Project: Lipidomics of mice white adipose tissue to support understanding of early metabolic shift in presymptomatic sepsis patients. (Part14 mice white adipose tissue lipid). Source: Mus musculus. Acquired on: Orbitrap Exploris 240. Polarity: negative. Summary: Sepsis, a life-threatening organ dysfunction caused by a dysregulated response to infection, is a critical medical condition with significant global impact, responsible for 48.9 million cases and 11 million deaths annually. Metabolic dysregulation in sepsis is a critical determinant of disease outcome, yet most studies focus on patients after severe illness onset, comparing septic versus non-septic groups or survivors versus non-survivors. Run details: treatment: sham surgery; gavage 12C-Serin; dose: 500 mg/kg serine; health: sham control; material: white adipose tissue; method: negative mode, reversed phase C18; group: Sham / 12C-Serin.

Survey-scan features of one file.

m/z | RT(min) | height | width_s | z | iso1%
1120.138 | 8.12 | 1.9e5 | 8 | - | -
1005.152 | 8.12 | 1.8e5 | 6 | - | -
201.071 | 8.12 | 1.8e5 | 14 | - | -
294.885 | 8.12 | 1.7e5 | 16 | - | -
227.493 | 8.12 | 1.6e5 | 10 | - | -
1042.194 | 8.12 | 1.3e5 | 8 | - | -
225.025 | 8.13 | 4.9e5 | 7 | - | -
507.121 | 8.13 | 4.0e5 | 7 | 1 | 42
579.070 | 8.13 | 3.6e5 | 6 | 1 | 59
669.119 | 8.13 | 3.0e5 | 7 | 1 | 63
203.074 | 8.13 | 3.0e5 | 12 | - | -
1108.108 | 8.13 | 2.5e5 | 12 | 1 | 68
1063.229 | 8.13 | 2.0e5 | 10 | - | -
1071.180 | 8.13 | 1.7e5 | 8 | - | -
994.202 | 8.13 | 1.6e5 | 8 | - | -
1031.164 | 8.13 | 1.5e5 | 4 | - | -
1073.178 | 8.13 | 1.4e5 | 5 | - | -
248.961 | 8.13 | 1.1e5 | 6 | - | -
1090.106 | 8.14 | 5.7e5 | 10 | - | -
1028.097 | 8.14 | 3.8e5 | 13 | - | -
741.159 | 8.14 | 3.4e5 | 5 | 1 | 64
997.122 | 8.14 | 3.0e5 | 8 | 1 | 70
1065.209 | 8.14 | 2.4e5 | 14 | 1 | 77
1072.063 | 8.14 | 2.2e5 | 11 | 1 | 87
985.212 | 8.14 | 2.0e5 | 7 | 1 | 79
1065.127 | 8.14 | 1.9e5 | 11 | - | -
977.132 | 8.14 | 1.8e5 | 14 | - | -
1089.184 | 8.14 | 1.7e5 | 13 | 1 | 91
1063.125 | 8.14 | 1.7e5 | 11 | 1 | 92
997.194 | 8.14 | 1.6e5 | 9 | - | -
729.177 | 8.14 | 1.3e5 | 16 | - | -
446.906 | 8.14 | 9.4e4 | 13 | - | -
1054.095 | 8.15 | 3.0e5 | 10 | - | -
1053.096 | 8.15 | 2.5e5 | 12 | - | -
995.197 | 8.15 | 2.0e5 | 9 | - | -
1085.131 | 8.15 | 1.8e5 | 11 | - | -
1035.158 | 8.15 | 1.7e5 | 9 | - | -
867.184 | 8.15 | 1.3e5 | 7 | - | -
1111.107 | 8.16 | 1.5e5 | 12 | - | -
1119.137 | 8.16 | 1.4e5 | 9 | - | -
1067.069 | 8.17 | 4.7e5 | 13 | - | -
1055.092 | 8.17 | 4.1e5 | 12 | - | -
1071.064 | 8.17 | 3.4e5 | 12 | - | -
1038.129 | 8.17 | 3.1e5 | 9 | 1 | 93
1055.156 | 8.17 | 2.4e5 | 14 | - | -
957.073 | 8.17 | 2.1e5 | 3 | - | -
956.072 | 8.17 | 2.0e5 | 7 | - | -
976.129 | 8.17 | 1.8e5 | 16 | - | -
1067.204 | 8.17 | 1.6e5 | 10 | - | -
978.130 | 8.17 | 1.6e5 | 14 | - | -
1076.103 | 8.18 | 1.5e5 | 12 | - | -
1134.150 | 8.19 | 1.0e5 | 5 | - | -
900.181 | 8.20 | 3.5e5 | 9 | - | -
966.102 | 8.20 | 3.3e5 | 16 | 1 | 90
832.511 | 8.20 | 1.2e5 | 7 | - | -
892.171 | 8.21 | 2.7e5 | 10 | - | -
654.087 | 8.21 | 1.2e5 | 6 | - | -
859.185 | 8.22 | 2.3e5 | 8 | - | -
793.141 | 8.22 | 2.3e5 | 8 | - | -
933.578 | 8.22 | 1.8e5 | 8 | - | -
227.496 | 8.22 | 9.9e4 | 6 | - | -
855.561 | 8.22 | 8.8e4 | 8 | - | -
815.178 | 8.23 | 6.3e5 | 9 | 1 | 74
796.597 | 8.23 | 4.6e5 | 8 | - | -
920.081 | 8.23 | 3.2e5 | 7 | 1 | 90
945.082 | 8.23 | 2.1e5 | 6 | 1 | 68
929.071 | 8.23 | 1.7e5 | 8 | - | -
653.087 | 8.23 | 1.5e5 | 8 | - | -
798.656 | 8.23 | 9.8e4 | 7 | - | -
950.094 | 8.23 | 9.6e4 | 6 | - | -
958.054 | 8.25 | 6.9e5 | 8 | 1 | 73
865.591 | 8.25 | 5.6e5 | 8 | 1 | 46
860.186 | 8.25 | 2.3e5 | 8 | 1 | 73
876.158 | 8.25 | 1.9e5 | 11 | 1 | 54
671.099 | 8.25 | 1.4e5 | 4 | - | -
982.087 | 8.25 | 1.3e5 | 7 | - | -
830.582 | 8.25 | 1.2e5 | 6 | - | -
918.206 | 8.25 | 9.9e4 | 7 | 1 | 89
845.469 | 8.25 | 8.8e4 | 7 | - | -
960.051 | 8.26 | 7.8e5 | 8 | 1 | 67
968.091 | 8.26 | 3.9e5 | 12 | 1 | 76
930.112 | 8.26 | 3.5e5 | 7 | 1 | 78
894.161 | 8.26 | 2.0e5 | 28 | - | -
995.549 | 8.26 | 1.7e5 | 12 | 1 | 71
819.175 | 8.26 | 9.4e4 | 8 | - | -
899.183 | 8.27 | 6.3e5 | 9 | - | -
521.082 | 8.27 | 3.4e5 | 8 | - | -
927.562 | 8.27 | 3.0e5 | 10 | 2 | 155
568.089 | 8.27 | 2.7e5 | 7 | - | -
787.575 | 8.27 | 2.3e5 | 8 | 1 | 50
901.180 | 8.27 | 1.7e5 | 10 | - | -
1000.094 | 8.27 | 1.2e5 | 9 | 1 | 100
849.565 | 8.27 | 1.1e5 | 5 | - | -
983.090 | 8.28 | 1.0e5 | 5 | - | -
1063.537 | 8.28 | 9.9e4 | 8 | - | -
854.591 | 8.28 | 9.9e4 | 6 | - | -
964.049 | 8.29 | 1.1e5 | 7 | - | -
567.088 | 8.30 | 5.9e5 | 7 | - | -
879.196 | 8.30 | 1.5e5 | 6 | 1 | 81
522.083 | 8.31 | 1.9e5 | 7 | - | -
569.086 | 8.31 | 1.8e5 | 7 | 1 | 34
782.494 | 8.32 | 2.6e5 | 7 | 1 | 38
844.465 | 8.32 | 1.8e5 | 7 | - | -
523.081 | 8.32 | 1.2e5 | 7 | - | -
892.084 | 8.33 | 7.2e5 | 9 | 1 | 75
667.141 | 8.33 | 6.2e5 | 7 | 1 | 62
902.114 | 8.33 | 3.2e5 | 9 | - | -
1085.130 | 8.33 | 1.0e5 | 10 | - | -
882.055 | 8.34 | 2.8e5 | 9 | 1 | 80
795.165 | 8.34 | 1.3e5 | 7 | 1 | 49
793.169 | 8.34 | 1.1e5 | 7 | - | -
884.053 | 8.35 | 3.1e5 | 10 | 1 | 68
904.107 | 8.35 | 1.8e5 | 6 | 1 | 27
1087.128 | 8.37 | 1.0e5 | 8 | - | -
903.109 | 8.38 | 1.5e5 | 7 | - | -
937.181 | 8.38 | 1.1e5 | 7 | 1 | 69
893.162 | 8.41 | 2.0e5 | 23 | - | -
895.158 | 8.42 | 1.5e5 | 19 | - | -
1008.149 | 8.42 | 9.0e4 | 11 | - | -
992.072 | 8.43 | 2.2e5 | 9 | 1 | 79
983.044 | 8.43 | 1.6e5 | 9 | - | -
201.802 | 8.43 | 1.2e5 | 123 | - | -
852.063 | 8.43 | 1.1e5 | 7 | 1 | 67
984.041 | 8.44 | 1.7e5 | 10 | 1 | 71
1007.149 | 8.45 | 9.6e4 | 13 | - | -
982.043 | 8.47 | 1.7e5 | 9 | - | -
952.050 | 8.48 | 9.1e4 | 11 | 1 | 86
758.338 | 8.51 | 1.4e5 | 7 | - | -
752.304 | 8.52 | 1.2e5 | 9 | 1 | 42
748.309 | 8.54 | 3.4e5 | 9 | 1 | 43
938.468 | 8.54 | 9.7e4 | 9 | - | -
760.335 | 8.55 | 1.1e5 | 8 | - | -
808.510 | 8.56 | 2.5e5 | 10 | 1 | 46
870.481 | 8.58 | 1.6e5 | 9 | 1 | 52
1116.011 | 8.58 | 1.2e5 | 8 | 1 | 87
1097.086 | 8.58 | 1.0e5 | 8 | 1 | 91
876.498 | 8.58 | 8.8e4 | 7 | 1 | 47
953.123 | 8.59 | 9.8e4 | 9 | 1 | 89
1107.980 | 8.60 | 2.6e5 | 17 | 1 | 83
1105.982 | 8.60 | 1.8e5 | 17 | 1 | 89
772.528 | 8.61 | 9.5e4 | 10 | 1 | 55
1097.952 | 8.75 | 9.0e4 | 17 | - | -
968.082 | 8.77 | 1.2e5 | 9 | 1 | 77
1026.070 | 8.77 | 1.0e5 | 12 | 1 | 86
948.182 | 8.77 | 9.0e4 | 10 | 1 | 90
852.063 | 8.78 | 1.0e5 | 14 | 1 | 66
947.181 | 8.81 | 1.1e5 | 13 | - | -
854.061 | 8.81 | 1.1e5 | 14 | 1 | 67
242.898 | 8.81 | 9.6e4 | 114 | - | -
709.551 | 8.88 | 2.0e5 | 9 | 1 | 46
212.911 | 8.92 | 1.4e5 | 4 | - | -
225.798 | 8.92 | 1.2e5 | 3 | - | -
817.579 | 8.92 | 1.1e5 | 11 | 1 | 31
816.575 | 8.96 | 2.0e5 | 12 | - | -
672.497 | 8.96 | 9.5e4 | 10 | 1 | 45
818.332 | 8.99 | 9.2e4 | 9 | - | -
784.353 | 9.01 | 4.1e5 | 9 | 1 | 46
778.321 | 9.01 | 3.8e5 | 9 | 1 | 44
1255.999 | 9.01 | 9.1e4 | 13 | 1 | 100
1085.128 | 9.02 | 3.7e5 | 10 | 1 | 97
703.496 | 9.02 | 2.6e5 | 7 | 1 | 42
771.484 | 9.02 | 1.8e5 | 7 | 1 | 48
1257.996 | 9.02 | 1.7e5 | 12 | 1 | 69
616.224 | 9.02 | 1.2e5 | 75 | - | -
775.457 | 9.02 | 9.5e4 | 9 | 1 | 63
494.106 | 9.03 | 1.3e5 | 77 | - | -
797.331 | 9.03 | 1.1e5 | 9 | 1 | 66
820.330 | 9.03 | 1.1e5 | 8 | 1 | 56
790.500 | 9.04 | 1.4e5 | 9 | 1 | 45
852.470 | 9.06 | 1.0e5 | 7 | 1 | 41
223.839 | 9.08 | 1.1e5 | 136 | - | -
1022.200 | 9.10 | 3.2e5 | 9 | 1 | 78
945.182 | 9.10 | 1.8e5 | 10 | 1 | 64
944.185 | 9.10 | 1.5e5 | 9 | - | -
907.208 | 9.10 | 1.3e5 | 9 | - | -
1021.199 | 9.11 | 3.0e5 | 11 | - | -
996.095 | 9.12 | 6.9e5 | 8 | 1 | 83
817.157 | 9.12 | 4.6e5 | 10 | 1 | 83
977.171 | 9.12 | 3.0e5 | 8 | 1 | 87
727.107 | 9.12 | 2.0e5 | 10 | - | -
970.202 | 9.12 | 1.8e5 | 9 | 1 | 83
728.108 | 9.12 | 1.5e5 | 9 | 1 | 72
775.596 | 9.13 | 3.2e5 | 10 | 1 | 52
943.183 | 9.13 | 1.9e5 | 9 | - | -
1026.158 | 9.13 | 1.6e5 | 11 | 1 | 97
1025.158 | 9.13 | 1.5e5 | 12 | - | -
908.208 | 9.13 | 1.2e5 | 10 | - | -
909.207 | 9.13 | 1.1e5 | 8 | 1 | 56
878.591 | 9.18 | 9.1e4 | 9 | 1 | 53
748.528 | 9.22 | 2.6e5 | 13 | 1 | 48
416.074 | 9.23 | 9.8e4 | 71 | 1 | 27
297.869 | 9.24 | 1.1e5 | 77 | - | -
219.892 | 9.25 | 1.7e5 | 133 | - | -
207.837 | 9.26 | 6.8e5 | 132 | - | -
205.840 | 9.26 | 6.4e5 | 132 | - | -
209.834 | 9.26 | 2.4e5 | 130 | - | -
846.547 | 9.28 | 9.6e4 | 10 | 1 | 40
778.560 | 9.29 | 7.6e5 | 11 | 1 | 46
1088.127 | 9.52 | 1.2e5 | 9 | - | -
218.817 | 9.52 | 9.4e4 | 72 | - | -
